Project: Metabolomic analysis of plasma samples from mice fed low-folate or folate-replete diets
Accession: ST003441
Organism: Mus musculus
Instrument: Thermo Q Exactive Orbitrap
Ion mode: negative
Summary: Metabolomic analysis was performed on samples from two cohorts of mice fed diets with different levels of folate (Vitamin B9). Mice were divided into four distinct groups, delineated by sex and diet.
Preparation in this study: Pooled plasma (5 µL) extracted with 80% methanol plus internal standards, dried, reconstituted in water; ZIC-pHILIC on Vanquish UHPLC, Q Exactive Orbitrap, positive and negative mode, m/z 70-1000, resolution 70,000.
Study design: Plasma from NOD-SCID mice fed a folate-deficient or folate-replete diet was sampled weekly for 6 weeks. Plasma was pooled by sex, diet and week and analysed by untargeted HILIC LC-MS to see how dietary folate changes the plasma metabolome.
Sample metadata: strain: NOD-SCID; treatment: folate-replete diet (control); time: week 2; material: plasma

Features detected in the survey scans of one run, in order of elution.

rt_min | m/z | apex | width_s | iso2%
9.75 | 597.936 | 8.3e4 | 19 | -
9.75 | 288.910 | 8.0e4 | 17 | -
9.75 | 281.088 | 4.2e4 | 6 | -
9.75 | 141.092 | 3.8e4 | 83 | -
9.77 | 231.060 | 3.7e5 | 8 | -
9.77 | 251.032 | 1.8e5 | 9 | -
9.77 | 288.106 | 1.7e5 | 8 | -
9.77 | 233.925 | 8.5e4 | 14 | -
9.77 | 265.148 | 5.9e4 | 59 | -
9.77 | 308.043 | 5.0e4 | 9 | -
9.77 | 234.922 | 4.9e4 | 17 | -
9.77 | 255.040 | 4.2e4 | 8 | -
9.77 | 397.006 | 4.2e4 | 12 | -
9.77 | 170.083 | 4.0e4 | 61 | -
9.77 | 107.039 | 3.5e4 | 7 | -
9.77 | 181.062 | 3.5e4 | 19 | -
9.79 | 74.025 | 4.3e5 | 11 | -
9.79 | 265.083 | 2.4e5 | 11 | -
9.79 | 355.979 | 1.5e5 | 8 | -
9.79 | 446.153 | 1.4e5 | 7 | -
9.79 | 235.067 | 1.4e5 | 7 | -
9.79 | 238.040 | 8.9e4 | 9 | -
9.79 | 337.968 | 8.6e4 | 8 | -
9.79 | 144.028 | 8.0e4 | 9 | -
9.79 | 182.013 | 7.2e4 | 7 | -
9.79 | 307.116 | 7.0e4 | 9 | -
9.79 | 279.000 | 6.8e4 | 8 | -
9.79 | 279.998 | 6.7e4 | 7 | -
9.79 | 144.016 | 4.8e4 | 11 | -
9.79 | 292.085 | 4.5e4 | 8 | -
9.79 | 243.071 | 4.1e4 | 6 | -
9.79 | 148.062 | 3.9e4 | 7 | -
9.79 | 208.010 | 3.8e4 | 11 | -
9.79 | 173.094 | 3.7e4 | 6 | -
9.79 | 253.042 | 3.6e4 | 5 | -
9.81 | 282.008 | 1.9e5 | 8 | -
9.81 | 238.109 | 1.3e5 | 73 | -
9.81 | 597.602 | 1.2e5 | 21 | -
9.81 | 77.029 | 1.0e5 | 11 | -
9.81 | 329.125 | 9.6e4 | 54 | -
9.81 | 79.957 | 8.6e4 | 8 | -
9.81 | 236.031 | 7.6e4 | 9 | -
9.81 | 310.903 | 6.7e4 | 13 | -
9.81 | 556.167 | 6.3e4 | 9 | -
9.81 | 388.015 | 5.6e4 | 8 | -
9.81 | 302.056 | 5.2e4 | 12 | -
9.81 | 145.992 | 4.0e4 | 7 | -
9.81 | 219.993 | 3.8e4 | 12 | -
9.81 | 888.023 | 3.8e4 | 8 | -
9.81 | 221.155 | 3.8e4 | 26 | -
9.83 | 139.007 | 3.6e5 | 54 | -
9.83 | 382.101 | 1.7e5 | 11 | -
9.83 | 189.041 | 8.1e4 | 19 | -
9.83 | 236.106 | 7.4e4 | 22 | -
9.83 | 907.899 | 6.3e4 | 20 | -
9.83 | 205.072 | 6.1e4 | 51 | -
9.83 | 465.992 | 5.6e4 | 6 | -
9.83 | 72.009 | 5.6e4 | 8 | -
9.83 | 273.071 | 5.0e4 | 5 | -
9.83 | 136.992 | 4.6e4 | 16 | -
9.83 | 182.965 | 3.6e4 | 7 | -
9.85 | 340.068 | 1.7e5 | 12 | -
9.85 | 337.078 | 1.2e5 | 13 | -
9.85 | 301.114 | 1.2e5 | 7 | -
9.85 | 191.057 | 1.1e5 | 33 | -
9.85 | 203.057 | 5.9e4 | 49 | -
9.85 | 335.903 | 3.6e4 | 15 | -
9.87 | 140.072 | 9.5e4 | 74 | -
9.87 | 397.989 | 9.5e4 | 12 | -
9.87 | 293.043 | 8.3e4 | 11 | -
9.87 | 320.012 | 7.8e4 | 12 | -
9.87 | 260.078 | 7.0e4 | 9 | -
9.87 | 494.177 | 6.2e4 | 12 | -
9.87 | 299.057 | 5.2e4 | 8 | -
9.87 | 307.104 | 4.7e4 | 12 | -
9.87 | 383.085 | 3.4e4 | 5 | -
9.89 | 102.056 | 4.0e5 | 11 | -
9.89 | 404.003 | 7.4e4 | 13 | -
9.89 | 208.021 | 5.3e4 | 13 | -
9.89 | 411.127 | 5.2e4 | 7 | -
9.89 | 357.135 | 5.0e4 | 7 | -
9.89 | 216.052 | 4.8e4 | 18 | -
9.89 | 483.138 | 3.8e4 | 7 | -
9.91 | 151.057 | 4.4e5 | 11 | -
9.91 | 306.077 | 2.7e5 | 38 | -
9.91 | 107.067 | 2.3e5 | 11 | -
9.91 | 321.096 | 1.9e5 | 8 | -
9.91 | 299.104 | 1.5e5 | 13 | -
9.91 | 315.082 | 1.3e5 | 8 | -
9.91 | 488.163 | 1.0e5 | 11 | -
9.91 | 343.077 | 7.8e4 | 8 | -
9.91 | 327.109 | 5.6e4 | 7 | -
9.91 | 197.074 | 5.3e4 | 15 | -
9.91 | 389.145 | 4.7e4 | 7 | -
9.91 | 295.068 | 4.5e4 | 13 | -
9.91 | 337.063 | 4.4e4 | 6 | -
9.91 | 184.002 | 4.1e4 | 9 | -
9.91 | 310.130 | 3.6e4 | 60 | -
9.93 | 168.028 | 3.3e5 | 13 | -
9.93 | 349.138 | 3.1e5 | 9 | -
9.93 | 365.106 | 2.5e5 | 9 | -
9.93 | 516.206 | 1.7e5 | 12 | -
9.93 | 321.086 | 1.5e5 | 12 | -
9.93 | 371.120 | 1.4e5 | 9 | -
9.93 | 129.033 | 1.1e5 | 11 | -
9.93 | 269.076 | 9.1e4 | 11 | -
9.93 | 326.026 | 8.0e4 | 9 | -
9.93 | 321.142 | 7.9e4 | 8 | -
9.93 | 133.046 | 7.2e4 | 11 | -
9.93 | 356.040 | 5.6e4 | 12 | -
9.93 | 381.080 | 4.9e4 | 7 | -
9.93 | 562.185 | 4.9e4 | 7 | -
9.93 | 178.060 | 4.8e4 | 14 | -
9.93 | 365.060 | 4.5e4 | 8 | -
9.93 | 305.052 | 3.9e4 | 15 | -
9.93 | 359.099 | 3.5e4 | 8 | -
9.95 | 343.124 | 4.4e5 | 9 | -
9.95 | 348.055 | 3.7e5 | 12 | -
9.95 | 157.062 | 1.3e5 | 9 | -
9.95 | 568.246 | 9.8e4 | 8 | -
9.95 | 152.055 | 8.1e4 | 13 | -
9.95 | 212.045 | 8.0e4 | 14 | -
9.95 | 343.112 | 7.0e4 | 8 | -
9.95 | 387.141 | 6.7e4 | 8 | -
9.95 | 408.021 | 5.8e4 | 13 | -
9.95 | 327.156 | 4.6e4 | 6 | -
9.95 | 546.250 | 4.6e4 | 7 | -
9.95 | 182.059 | 4.5e4 | 15 | -
9.95 | 582.256 | 4.0e4 | 8 | -
9.95 | 146.054 | 3.7e4 | 9 | -
9.97 | 385.177 | 1.8e5 | 12 | -
9.97 | 185.057 | 1.2e5 | 11 | -
9.97 | 426.032 | 9.9e4 | 12 | -
9.97 | 175.086 | 9.2e4 | 12 | -
9.97 | 131.079 | 8.9e4 | 8 | -
9.97 | 268.050 | 7.3e4 | 13 | -
9.97 | 309.081 | 7.1e4 | 28 | -
9.97 | 151.063 | 5.3e4 | 11 | -
9.97 | 229.072 | 4.7e4 | 55 | -
9.97 | 131.122 | 4.7e4 | 8 | -
9.97 | 214.069 | 4.3e4 | 12 | -
9.97 | 807.110 | 4.1e4 | 8 | -
9.97 | 244.131 | 3.9e4 | 6 | -
9.97 | 175.038 | 3.6e4 | 6 | -
9.97 | 229.084 | 3.6e4 | 9 | -
9.97 | 185.046 | 3.4e4 | 15 | -
9.97 | 267.012 | 3.4e4 | 8 | -
9.99 | 177.041 | 1.8e5 | 14 | -
9.99 | 393.149 | 1.2e5 | 11 | -
9.99 | 252.019 | 4.5e4 | 11 | -
9.99 | 354.153 | 4.3e4 | 13 | -
9.99 | 281.015 | 4.0e4 | 12 | -
9.99 | 127.040 | 3.9e4 | 84 | -
9.99 | 239.115 | 3.7e4 | 6 | -
9.99 | 94.978 | 3.6e4 | 56 | -
9.99 | 185.094 | 3.4e4 | 8 | -
9.99 | 374.051 | 3.4e4 | 5 | -
10.01 | 300.050 | 3.5e5 | 12 | -
10.01 | 283.105 | 3.1e5 | 12 | -
10.01 | 236.063 | 1.6e5 | 15 | -
10.01 | 305.088 | 5.9e4 | 7 | -
10.01 | 339.094 | 4.5e4 | 12 | -
10.01 | 203.068 | 4.3e4 | 9 | -
10.01 | 230.046 | 4.1e4 | 11 | -
10.01 | 307.081 | 4.0e4 | 32 | -
10.03 | 155.035 | 7.7e4 | 12 | -
10.03 | 379.122 | 5.5e4 | 5 | -
10.03 | 302.035 | 5.1e4 | 9 | -
10.03 | 111.045 | 4.5e4 | 15 | -
10.03 | 363.133 | 3.5e4 | 13 | -
10.05 | 334.119 | 1.6e5 | 8 | -
10.05 | 245.013 | 1.0e5 | 14 | -
10.05 | 267.073 | 9.2e4 | 13 | -
10.05 | 357.140 | 6.8e4 | 7 | -
10.05 | 356.101 | 5.7e4 | 8 | -
10.05 | 186.041 | 3.9e4 | 14 | -
10.07 | 182.044 | 1.8e5 | 8 | -
10.07 | 142.051 | 1.7e5 | 12 | -
10.07 | 115.004 | 1.3e5 | 18 | -
10.07 | 137.036 | 8.8e4 | 11 | -
10.07 | 329.109 | 7.1e4 | 8 | -
10.07 | 218.067 | 5.9e4 | 14 | -
10.07 | 137.035 | 5.8e4 | 8 | -
10.07 | 183.103 | 4.5e4 | 151 | -
10.07 | 320.092 | 4.3e4 | 6 | -
10.07 | 219.172 | 3.6e4 | 36 | -
10.09 | 119.017 | 2.0e5 | 12 | -
10.09 | 133.028 | 1.8e5 | 11 | -
10.09 | 136.044 | 1.4e5 | 12 | -
10.09 | 207.831 | 9.5e4 | 95 | -
10.09 | 251.004 | 3.6e4 | 13 | -
10.09 | 305.996 | 3.4e4 | 8 | -
10.11 | 92.048 | 3.8e5 | 11 | -
10.11 | 136.038 | 3.6e5 | 12 | -
10.11 | 297.071 | 2.0e5 | 7 | -
10.11 | 292.061 | 1.8e5 | 8 | -
10.11 | 479.158 | 1.2e5 | 11 | -
10.11 | 139.045 | 1.2e5 | 9 | -
10.11 | 174.997 | 5.4e4 | 9 | -
10.11 | 287.050 | 5.1e4 | 6 | -
